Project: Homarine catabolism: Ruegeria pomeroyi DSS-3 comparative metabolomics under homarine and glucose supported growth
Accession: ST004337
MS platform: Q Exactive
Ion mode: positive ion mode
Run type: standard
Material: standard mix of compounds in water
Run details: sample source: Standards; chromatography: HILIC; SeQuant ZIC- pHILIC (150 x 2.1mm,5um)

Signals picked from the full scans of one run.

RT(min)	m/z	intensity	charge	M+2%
3.17	306.181	2.3e4	-	-
3.19	493.327	2.9e4	-	-
3.19	237.196	2.1e4	-	-
3.20	438.379	2.2e4	-	-
3.22	60.058	9.2e4	-	-
3.22	208.170	3.7e4	-	-
3.22	151.131	3.7e4	-	-
3.22	198.128	2.8e4	-	-
3.22	226.836	2.1e4	-	-
3.22	235.055	2.1e4	-	-
3.23	137.065	9.1e4	-	-
3.23	339.264	6.9e4	-	-
3.23	277.095	3.2e4	-	-
3.25	316.285	2.2e4	-	-
3.26	153.077	2.6e5	-	-
3.26	444.127	2.6e4	-	-
3.26	180.102	2.2e4	-	-
3.28	105.045	6.3e4	-	-
3.28	139.087	2.3e4	-	-
3.29	60.058	1.1e5	-	-
3.29	148.112	3.8e4	-	-
3.29	90.056	3.5e4	-	-
3.29	159.077	2.9e4	-	-
3.29	112.112	2.6e4	-	-
3.29	202.217	2.1e4	-	-
3.31	536.165	7.8e4	-	-
3.31	316.188	4.8e4	-	-
3.31	96.081	3.9e4	-	-
3.31	104.037	3.8e4	-	-
3.31	420.332	2.9e4	-	-
3.31	115.095	2.6e4	-	-
3.32	122.071	2.7e5	-	-
3.32	151.097	4.6e4	-	-
3.32	167.154	4.0e4	-	-
3.32	96.045	3.6e4	-	-
3.32	475.297	3.3e4	-	-
3.32	158.154	3.3e4	-	-
3.34	277.199	1.8e5	-	-
3.34	66.035	4.2e4	-	-
3.34	98.985	3.9e4	-	-
3.34	189.139	2.4e4	-	-
3.36	140.513	4.1e4	-	-
3.36	243.207	3.6e4	-	-
3.36	84.058	3.5e4	-	-
3.36	383.400	3.2e4	-	-
3.36	394.353	3.1e4	-	-
3.37	139.652	6.6e4	-	-
3.37	152.047	5.1e4	-	-
3.37	82.049	3.6e4	-	-
3.37	263.081	3.1e4	-	-
3.37	133.076	2.8e4	-	-
3.39	123.041	1.2e5	-	-
3.39	151.131	5.0e4	-	-
3.42	90.055	2.8e4	-	-
3.43	294.206	8.5e4	-	-
3.43	140.514	5.2e4	-	-
3.43	192.175	3.3e4	-	-
3.43	107.071	3.3e4	-	-
3.45	249.013	2.7e4	-	-
3.45	101.035	2.7e4	-	-
3.45	123.923	2.6e4	-	-
3.46	127.073	6.7e4	-	-
3.46	137.107	3.9e4	-	-
3.48	244.263	5.3e4	-	-
3.48	400.244	5.2e4	-	-
3.48	316.285	3.2e4	-	-
3.48	112.062	3.1e4	-	-
3.48	60.067	2.4e4	-	-
3.49	93.041	7.8e4	-	-
3.49	279.159	4.7e4	-	-
3.49	88.113	4.3e4	-	-
3.49	226.829	4.2e4	-	-
3.49	116.107	4.2e4	-	-
3.49	313.176	4.1e4	-	-
3.49	392.287	4.0e4	-	-
3.49	140.514	3.9e4	-	-
3.49	139.050	3.4e4	-	-
3.51	208.170	4.1e4	-	-
3.53	110.072	2.1e5	-	-
3.53	125.082	1.7e5	-	-
3.53	124.087	1.6e5	-	-
3.53	102.067	1.4e5	-	-
3.53	117.066	1.3e5	-	-
3.53	151.097	1.2e5	-	-
3.53	84.056	1.1e5	-	-
3.53	138.066	9.6e4	-	-
3.53	103.087	9.3e4	-	-
3.53	128.082	9.2e4	-	-
3.53	145.097	8.3e4	-	-
3.53	87.092	7.8e4	-	-
3.53	163.098	7.6e4	-	-
3.53	99.092	6.4e4	-	-
3.53	108.057	6.2e4	-	-
3.53	89.072	5.7e4	-	-
3.53	131.082	5.2e4	-	-
3.53	236.073	4.5e4	-	-
3.53	179.162	4.0e4	-	-
3.53	420.332	3.0e4	-	-
3.54	226.180	4.9e4	-	-
3.54	537.166	4.2e4	-	-
3.54	96.045	3.7e4	-	-
3.56	117.055	5.6e4	-	-
3.56	195.123	4.4e4	-	-
3.57	256.264	5.2e4	-	-
3.57	123.081	3.2e4	-	-
3.59	96.081	5.5e4	-	-
3.59	475.298	2.8e4	-	-
3.62	217.107	3.5e4	-	-
3.62	154.097	3.5e4	-	-
3.62	589.443	3.2e4	-	-
3.64	336.326	6.8e4	-	-
3.64	139.087	2.6e4	-	-
3.65	211.094	5.4e4	-	-
3.65	142.123	3.7e4	-	-
3.65	66.035	3.6e4	-	-
3.67	234.185	5.1e4	-	-
3.67	256.165	4.9e4	-	-
3.67	235.081	3.9e4	-	-
3.68	119.036	1.9e5	-	-
3.68	464.200	4.2e4	-	-
3.68	532.440	3.3e4	-	-
3.68	244.191	2.9e4	-	-
3.70	150.027	3.1e4	-	-
3.71	105.044	5.0e4	-	-
3.71	137.107	4.3e4	-	-
3.71	117.066	3.7e4	-	-
3.73	313.143	5.8e4	-	-
3.74	250.988	5.9e4	-	-
3.76	251.072	7.5e4	-	-
3.78	103.055	7.2e4	-	-
3.78	233.152	6.1e4	-	-
3.78	179.126	3.6e4	-	-
3.79	274.091	1.4e5	-	-
3.79	177.088	1.2e5	-	-
3.79	253.153	7.3e4	-	-
3.79	115.051	4.3e4	-	-
3.79	198.185	3.8e4	-	-
3.82	463.197	1.7e5	-	-
3.82	60.058	1.3e5	-	-
3.82	160.062	7.0e4	-	-
3.82	94.041	3.0e4	-	-
3.84	201.088	2.1e5	-	-
3.84	293.135	6.1e4	-	-
3.84	148.112	3.2e4	-	-
3.85	137.068	5.0e4	-	-
3.85	93.045	4.5e4	-	-
3.85	109.051	4.0e4	-	-
3.85	78.956	3.7e4	-	-
3.87	62.983	6.6e4	-	-
3.88	343.296	6.6e4	-	-
3.88	117.055	6.6e4	-	-
3.88	226.180	4.5e4	-	-
3.90	465.192	5.7e4	-	-
3.90	244.263	4.0e4	-	-
3.91	313.176	4.6e4	-	-
3.91	104.037	3.7e4	-	-
3.93	110.072	2.4e5	-	-
3.93	61.040	2.4e5	-	-
3.93	141.114	2.2e5	-	-
3.93	125.082	1.9e5	-	-
3.93	117.066	1.9e5	-	-
3.93	124.087	1.7e5	-	-
3.93	151.097	1.6e5	-	-
3.93	126.066	1.4e5	-	-
3.93	85.077	1.3e5	-	-
3.93	128.082	1.3e5	-	-
3.93	111.092	1.0e5	-	-
3.93	87.092	1.0e5	-	-
3.93	114.067	1.0e5	-	-
3.93	84.056	9.2e4	-	-
3.93	115.087	9.0e4	-	-
3.93	156.077	8.9e4	-	-
3.93	223.096	7.7e4	-	-
3.93	274.274	6.8e4	-	-
3.93	153.077	6.2e4	-	-
3.93	256.264	5.4e4	-	-
3.93	144.066	3.7e4	-	-
3.95	284.197	7.1e4	-	-
3.95	98.985	3.2e4	-	-
3.96	128.954	1.4e5	-	-
3.96	339.345	1.4e5	-	-
3.96	60.058	1.2e5	-	-
3.96	163.075	4.2e4	-	-
3.98	144.081	1.4e5	-	-
3.98	173.081	6.5e4	-	-
3.98	190.050	5.0e4	-	-
3.98	95.086	3.3e4	-	-
3.99	384.358	5.4e4	-	-
3.99	157.170	5.2e4	-	-
3.99	208.170	3.9e4	-	-
3.99	67.042	3.5e4	-	-
4.01	108.081	9.9e4	-	-
4.01	290.269	7.2e4	-	-
4.01	82.053	5.2e4	-	-
4.02	180.138	1.2e5	-	-
4.04	66.035	6.6e4	-	-
4.05	175.123	1.1e5	-	-
4.05	329.121	6.9e4	-	-
4.07	137.116	6.0e4	-	-
4.08	132.081	1.2e5	-	-
4.08	166.010	9.9e4	-	-
4.10	161.107	1.9e5	-	-
4.10	100.076	1.8e5	-	-
4.10	118.123	1.6e5	-	-
4.10	165.115	1.0e5	-	-
4.10	95.050	9.6e4	-	-
4.10	123.929	8.2e4	-	-
4.11	102.047	2.0e5	-	-
4.11	77.039	1.3e5	-	-
4.11	226.819	1.3e5	-	-
4.11	492.324	1.0e5	-	-
4.11	223.181	9.4e4	-	-
4.11	220.133	9.0e4	-	-
4.13	105.074	1.2e5	-	-
4.16	147.092	2.1e5	-	-
4.17	84.064	2.0e5	-	-
4.19	230.248	1.1e5	-	-
4.19	190.050	6.7e4	-	-
4.21	101.060	5.9e4	-	-
4.22	164.143	2.0e5	-	-
4.22	150.077	4.5e4	-	-
4.24	95.086	3.7e4	-	-
4.25	62.983	6.5e4	-	-
4.25	212.061	3.7e4	-	-
4.25	123.081	3.6e4	-	-
4.25	60.067	2.7e4	-	-
4.25	151.087	2.3e4	-	-
4.27	189.076	6.0e4	-	-
4.27	112.112	3.3e4	-	-
4.27	165.139	3.1e4	-	-
4.27	212.033	2.4e4	-	-
4.29	227.032	6.0e4	-	-
4.29	438.379	2.1e4	-	-
4.30	112.076	3.0e4	-	-
4.30	104.037	2.9e4	-	-
4.30	78.956	2.4e4	-	-
4.30	142.123	2.4e4	-	-
4.32	315.301	4.5e4	-	-
4.32	109.102	2.9e4	-	-
4.32	149.060	2.5e4	-	-
4.32	275.175	2.3e4	-	-
4.33	203.092	3.6e4	-	-
4.35	236.073	2.9e4	-	-
4.36	60.058	9.5e4	-	-
4.36	332.186	3.1e4	-	-
4.36	288.106	2.3e4	-	-
4.36	119.086	2.3e4	-	-
4.38	176.139	2.2e4	-	-
4.39	241.155	1.1e5	-	-
4.39	148.112	4.1e4	-	-
4.41	339.345	1.3e5	-	-
4.41	321.118	3.0e4	-	-
4.41	311.233	2.3e4	-	-
4.41	224.165	2.1e4	-	-
4.42	394.353	2.9e4	-	-
4.42	189.139	2.2e4	-	-
4.44	60.058	1.1e5	-	-
4.44	192.175	3.1e4	-	-
4.44	101.108	2.3e4	-	-
4.44	332.162	2.2e4	-	-
4.46	338.145	9.1e4	-	-
4.46	97.065	2.4e4	-	-
4.49	343.100	1.1e5	-	-
4.49	277.095	3.3e4	-	-
4.49	278.211	3.2e4	-	-
4.49	133.086	2.4e4	-	-
4.49	367.332	2.2e4	-	-
4.50	76.076	2.4e4	-	-
4.50	126.092	2.3e4	-	-
4.50	154.123	2.1e4	-	-
4.52	330.124	5.0e4	-	-
4.52	159.028	3.9e4	-	-
4.52	172.097	3.7e4	-	-
4.52	438.379	2.2e4	-	-
4.52	681.483	2.2e4	-	-
4.53	366.176	9.2e4	-	-
4.53	316.188	7.2e4	-	-
4.53	340.148	4.2e4	-	-
4.53	98.985	3.5e4	-	-
4.53	133.064	3.0e4	-	-
4.53	316.285	2.5e4	-	-
4.53	319.169	2.5e4	-	-
4.55	261.121	1.5e5	1	-
4.55	324.165	7.5e4	-	-
4.55	138.043	5.7e4	-	-
4.55	158.081	3.3e4	-	-
4.55	228.232	3.1e4	-	-
4.55	115.123	2.8e4	-	-
4.55	67.030	2.2e4	-	-
4.56	134.097	3.3e4	-	-
4.56	178.072	2.8e4	-	-
4.56	241.068	2.3e4	-	-
4.58	329.121	2.5e5	-	-
4.58	85.029	2.2e5	-	-
4.58	318.166	1.3e5	-	-
4.58	267.127	2.5e4	-	-
4.58	352.260	2.3e4	-	-
4.58	330.264	2.2e4	-	-
4.59	357.116	7.7e4	-	-
4.59	117.055	5.7e4	-	-
4.59	493.327	3.6e4	-	-
4.59	60.067	2.2e4	-	-
4.61	136.087	2.7e5	-	-
4.61	115.087	2.5e5	-	-
4.61	126.066	2.4e5	-	-
4.61	87.056	2.4e5	-	-
4.61	84.056	2.4e5	-	-
4.61	170.092	2.3e5	-	-
4.61	145.097	2.2e5	-	-
4.61	113.071	2.1e5	-	-
4.61	87.092	1.9e5	-	-
4.61	182.118	1.9e5	-	-
4.61	142.098	1.9e5	-	-
4.61	127.087	1.8e5	-	-
4.61	152.082	1.8e5	-	-
4.61	156.077	1.8e5	-	-
4.61	163.098	1.7e5	-	-
4.61	138.066	1.7e5	-	-
4.61	167.093	1.7e5	-	-
4.61	126.103	1.7e5	-	-
4.61	111.092	1.6e5	-	-
4.61	125.071	1.5e5	-	-
4.61	114.066	1.5e5	-	-
4.61	168.113	1.4e5	-	-
4.61	220.119	1.3e5	-	-
4.61	153.077	1.1e5	-	-
4.61	142.061	1.0e5	-	-
4.61	94.046	9.9e4	-	-
4.61	100.051	9.7e4	-	-
4.61	108.056	9.4e4	-	-
4.61	156.113	8.2e4	-	-
4.61	191.092	8.2e4	-	-
4.61	91.051	8.1e4	-	-
4.61	100.040	8.0e4	-	-
4.61	69.045	8.0e4	-	-
4.61	109.076	7.8e4	-	-
4.61	195.088	7.5e4	-	-
4.61	234.134	7.5e4	-	-
4.61	130.061	6.5e4	-	-
4.61	85.040	6.5e4	-	-
4.61	144.102	6.4e4	-	-
4.61	139.018	6.2e4	-	-
4.61	204.124	6.1e4	-	-
4.61	188.092	5.9e4	-	-
4.61	115.051	4.8e4	-	-
4.61	159.077	4.6e4	-	-
4.61	113.046	4.4e4	-	-
4.61	107.061	4.2e4	-	-
4.61	127.062	4.1e4	-	-
4.61	114.055	4.0e4	-	-
4.61	72.045	3.9e4	-	-
4.61	132.102	3.8e4	-	-
4.61	279.159	3.6e4	-	-
4.61	420.332	3.1e4	-	-
4.61	194.129	3.0e4	-	-
4.61	228.069	3.0e4	-	-
4.63	128.082	2.7e5	-	-
4.63	164.067	2.4e5	-	-
4.63	116.082	2.2e5	-	-
4.63	86.061	2.2e5	-	-
4.63	131.082	2.0e5	-	-
4.63	99.056	1.9e5	-	-
4.63	75.056	1.8e5	-	-
4.63	123.041	1.7e5	-	-
4.63	138.103	1.2e5	-	-
4.63	111.056	9.9e4	-	-
4.63	88.051	9.5e4	-	-
4.63	129.066	9.1e4	-	-
4.63	99.092	8.7e4	-	-
4.63	195.124	8.4e4	-	-
4.63	103.051	8.0e4	-	-
4.63	89.035	7.7e4	-	-
4.63	100.087	7.6e4	-	-
4.63	157.097	6.8e4	-	-
4.63	141.066	6.7e4	-	-
4.63	129.102	6.2e4	-	-
4.63	176.139	6.1e4	-	-
4.63	168.077	5.9e4	-	-
4.63	155.081	5.7e4	-	-
4.63	135.067	5.4e4	-	-
4.63	132.077	5.4e4	-	-
4.63	111.067	5.3e4	-	-
4.63	127.050	4.8e4	-	-
4.63	139.050	4.5e4	-	-
4.63	119.082	3.9e4	-	-
4.63	153.102	3.4e4	-	-
4.63	185.128	2.9e4	-	-
4.63	152.107	2.8e4	-	-
4.63	186.113	2.4e4	-	-
4.64	232.219	3.7e4	-	-
4.64	116.107	3.6e4	-	-
4.64	167.154	3.6e4	-	-
4.66	172.884	2.1e5	-	-
4.66	352.160	5.9e4	-	-
4.66	318.155	5.8e4	-	-
4.66	188.857	5.1e4	-	-
4.66	338.181	4.6e4	-	-
4.66	383.400	3.3e4	-	-
4.66	158.154	3.1e4	-	-
4.66	140.011	2.5e4	-	-
